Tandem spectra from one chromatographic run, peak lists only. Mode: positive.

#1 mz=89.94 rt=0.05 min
strong (>30%): 77.9987 82.9964 87.0040
medium (5-30%): 68.9934 78.9988 83.9965 88.0042
weak (<5%): 59.9282 65.0083 72.9349 78.8874 83.8716

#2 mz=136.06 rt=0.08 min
strong (>30%): 117.9348
medium (5-30%): 107.9504
weak (<5%): 89.9398

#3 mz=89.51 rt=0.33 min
strong (>30%): 77.9987 82.9964 87.0039
medium (5-30%): 68.9934 71.0685
weak (<5%): 58.0858 72.0445 72.0805 84.0987

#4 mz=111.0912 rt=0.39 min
strong (>30%): 78.9988 88.0041 91.9554 105.9347
medium (5-30%): 55.0074 55.9343 56.0302 69.9328 77.8701 78.9042 84.1036 97.9997 105.9653

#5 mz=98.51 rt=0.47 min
strong (>30%): 88.9656
medium (5-30%): 56.9649 91.9554
weak (<5%): 55.9242 56.9421 59.9072 60.0698 91.0515 93.1053

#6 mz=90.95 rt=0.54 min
strong (>30%): 78.9988 88.0042
medium (5-30%): 83.9967
weak (<5%): 64.0455 72.9371 82.9966 86.8736 87.0040

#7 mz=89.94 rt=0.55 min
strong (>30%): 77.9987 82.9965 87.0040
medium (5-30%): 68.9934
weak (<5%): 68.9519 72.0808

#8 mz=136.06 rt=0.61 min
strong (>30%): 117.9348
medium (5-30%): 89.9398 107.9504

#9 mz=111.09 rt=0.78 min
strong (>30%): 78.9987 88.0042 91.9554 105.9349
medium (5-30%): 54.9016 70.1028 78.0838 80.0949 105.9937

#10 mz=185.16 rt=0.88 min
strong (>30%): 140.9958 141.1387 143.9591
medium (5-30%): 99.9691 105.9349 119.9510 139.9880 143.9344 156.8899 161.9696
weak (<5%): 94.9656 119.9749 120.0234 120.9650 122.9605 140.9707 142.1225 161.9448 168.1384

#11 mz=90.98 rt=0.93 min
strong (>30%): 78.9989 88.0042
medium (5-30%): 67.8869 72.9369 83.9967 89.0017

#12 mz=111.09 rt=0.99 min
strong (>30%): 78.9987 88.0043 89.9667 105.9348
medium (5-30%): 54.9098 55.9326

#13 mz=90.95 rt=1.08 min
strong (>30%): 78.9989 83.9968 88.0042
medium (5-30%): 72.9369 79.9966 89.0018

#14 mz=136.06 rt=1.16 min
strong (>30%): 117.9348
medium (5-30%): 89.9398 107.9504

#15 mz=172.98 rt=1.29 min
strong (>30%): 126.9715 142.9665
medium (5-30%): 96.9609 113.9638 114.9715 119.9509 124.9559 128.9508 131.9299 131.9505 131.9592 149.9610 149.9696 155.0704
weak (<5%): 87.0916 115.9641 155.1180

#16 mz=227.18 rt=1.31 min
strong (>30%): 158.9641 209.1648
medium (5-30%): 90.9766 100.1121

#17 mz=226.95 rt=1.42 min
strong (>30%): 158.9641 209.1648
medium (5-30%): 90.9766 100.1121

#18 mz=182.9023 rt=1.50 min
strong (>30%): 105.0335 137.9643 138.9720 164.0342
medium (5-30%): 105.9347 119.9510 136.0394 154.0499 155.9748 155.9967 156.9828 158.9230 165.0376 165.1386 165.9323
weak (<5%): 119.9752 120.0235 123.9453 137.0428 138.0914 139.1230 141.9589 153.1023

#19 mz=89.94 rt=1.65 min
strong (>30%): 77.9987 78.9989 82.9964 87.0040 88.0041
medium (5-30%): 55.0265 66.9951 68.9933 70.9988 73.9543 83.9966

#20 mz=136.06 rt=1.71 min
strong (>30%): 117.9348
medium (5-30%): 89.9398 107.9504

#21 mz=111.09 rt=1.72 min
strong (>30%): 60.9222 78.9987 80.0987 82.0554 88.0042 89.9669 91.0085 91.9553 105.9348
medium (5-30%): 56.9960 67.0282 104.0771

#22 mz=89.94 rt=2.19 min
strong (>30%): 77.9987 82.9965 87.0040
medium (5-30%): 68.9934 72.0807 78.9990 83.9967 88.0042
weak (<5%): 64.0446 74.1081 81.8664

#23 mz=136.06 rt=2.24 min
strong (>30%): 117.9348
medium (5-30%): 89.9398 107.9504

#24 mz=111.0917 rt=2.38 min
strong (>30%): 78.9988 88.0042 105.9348
medium (5-30%): 51.9456 54.9669 76.9518 81.9335 90.0228 91.9554 93.0698 93.8840

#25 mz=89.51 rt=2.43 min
strong (>30%): 77.9987 82.9964 87.0040
medium (5-30%): 68.9934 71.0682
weak (<5%): 58.9197 58.9798 67.0169 70.9978 72.0806 79.0809 80.9685 81.9249 84.9732

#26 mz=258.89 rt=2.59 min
strong (>30%): 217.8599 235.8705
medium (5-30%): 173.8697 217.8849 230.8680 230.8917
weak (<5%): 212.8813 214.8970

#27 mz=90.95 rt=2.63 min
strong (>30%): 78.9988 83.9966 88.0041
medium (5-30%): 55.9658 58.9364 71.8963 72.9233 72.9371 77.1124 79.9370 89.0016

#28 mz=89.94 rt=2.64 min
strong (>30%): 77.9987 82.9965 87.0040
medium (5-30%): 68.9934 72.0807
weak (<5%): 52.0474 58.9256 78.9989

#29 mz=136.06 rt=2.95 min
strong (>30%): 117.9348
medium (5-30%): 89.9398 107.9504

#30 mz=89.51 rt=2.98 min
strong (>30%): 77.9987 82.9965 87.0040
medium (5-30%): 68.9934 77.0007
weak (<5%): 56.9218 83.8803 86.0064

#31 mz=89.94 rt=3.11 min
strong (>30%): 77.9986 82.9964 87.0040
medium (5-30%): 68.9933 72.0806 78.9989 83.9967 88.0042
weak (<5%): 50.0663

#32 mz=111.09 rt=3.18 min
strong (>30%): 78.9988 88.0041 105.9348
medium (5-30%): 53.0478 61.9532 80.0934 89.8842 89.9371 89.9668 91.9554 92.8620

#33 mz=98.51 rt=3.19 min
strong (>30%): 88.9656 91.9555
medium (5-30%): 72.9347 88.0615 91.0119 94.1222

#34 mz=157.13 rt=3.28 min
strong (>30%): 113.1073
medium (5-30%): 94.9656 112.9764 112.9793 113.9637
weak (<5%): 115.9641 119.9510 122.9718 126.9555

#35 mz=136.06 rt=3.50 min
strong (>30%): 117.9348
medium (5-30%): 89.9398 107.9505

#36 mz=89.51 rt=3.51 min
strong (>30%): 77.9987 87.0040
medium (5-30%): 68.9934 82.9965
weak (<5%): 75.0059 77.0009

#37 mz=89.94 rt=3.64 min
strong (>30%): 77.9986 82.9964 87.0040
medium (5-30%): 68.9934
weak (<5%): 52.0697 60.9676 78.0885 84.8942

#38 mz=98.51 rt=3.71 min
strong (>30%): 70.0651 88.9655 91.9554
medium (5-30%): 85.9955 85.9979 89.9143 90.0686 93.0008

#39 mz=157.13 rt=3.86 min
strong (>30%): 113.1073
medium (5-30%): 94.9656 112.9765 112.9795 113.9637
weak (<5%): 119.9509 122.9718 126.9554

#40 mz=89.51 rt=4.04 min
strong (>30%): 77.9986 82.9964 87.0039
medium (5-30%): 68.9934
weak (<5%): 71.0686

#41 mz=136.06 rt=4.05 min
strong (>30%): 117.9348
medium (5-30%): 89.9398 107.9504

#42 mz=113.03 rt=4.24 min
strong (>30%): 96.0808
medium (5-30%): 57.0209 95.0492 105.9346
weak (<5%): 56.0320 72.9370 86.0602 91.9553

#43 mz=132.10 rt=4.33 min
strong (>30%): 88.0756 113.9637
medium (5-30%): 103.9555 112.9559 113.9403 113.9509 113.9564 114.0913 119.9508
weak (<5%): 72.9370 90.9476 105.9348 120.0235

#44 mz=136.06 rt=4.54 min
strong (>30%): 117.9348
medium (5-30%): 89.9398 107.9504

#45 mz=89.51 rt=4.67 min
strong (>30%): 77.9987 82.9965 87.0040
medium (5-30%): 68.9934
weak (<5%): 65.0617

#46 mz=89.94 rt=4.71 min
strong (>30%): 77.9986 82.9965 87.0039
medium (5-30%): 68.9934

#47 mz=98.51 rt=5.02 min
strong (>30%): 88.9657 91.9554
medium (5-30%): 63.0721 65.9390 69.0830 75.1037 92.9204

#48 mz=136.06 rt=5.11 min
strong (>30%): 117.9348
medium (5-30%): 89.9398 107.9504

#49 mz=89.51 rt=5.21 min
strong (>30%): 77.9987 82.9965 87.0040
medium (5-30%): 68.9934

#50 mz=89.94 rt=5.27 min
strong (>30%): 77.9987 82.9965 87.0040
medium (5-30%): 68.9935

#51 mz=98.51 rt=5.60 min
strong (>30%): 88.9656 91.9554
medium (5-30%): 55.0753 55.9326 55.9344 56.9645 58.9661 65.0522 70.9535 96.8743

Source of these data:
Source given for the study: environmental samples
MS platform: LTQ Orbitrap Velos Pro
Preparation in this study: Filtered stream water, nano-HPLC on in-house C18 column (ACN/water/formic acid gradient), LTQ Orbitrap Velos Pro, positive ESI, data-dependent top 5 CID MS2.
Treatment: DBNPA biocide
Health: hydraulic fracturing unimpacted
Time: day 21
Setting: West Elk stream
Microcosm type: abiotic
Material: stream water
Title: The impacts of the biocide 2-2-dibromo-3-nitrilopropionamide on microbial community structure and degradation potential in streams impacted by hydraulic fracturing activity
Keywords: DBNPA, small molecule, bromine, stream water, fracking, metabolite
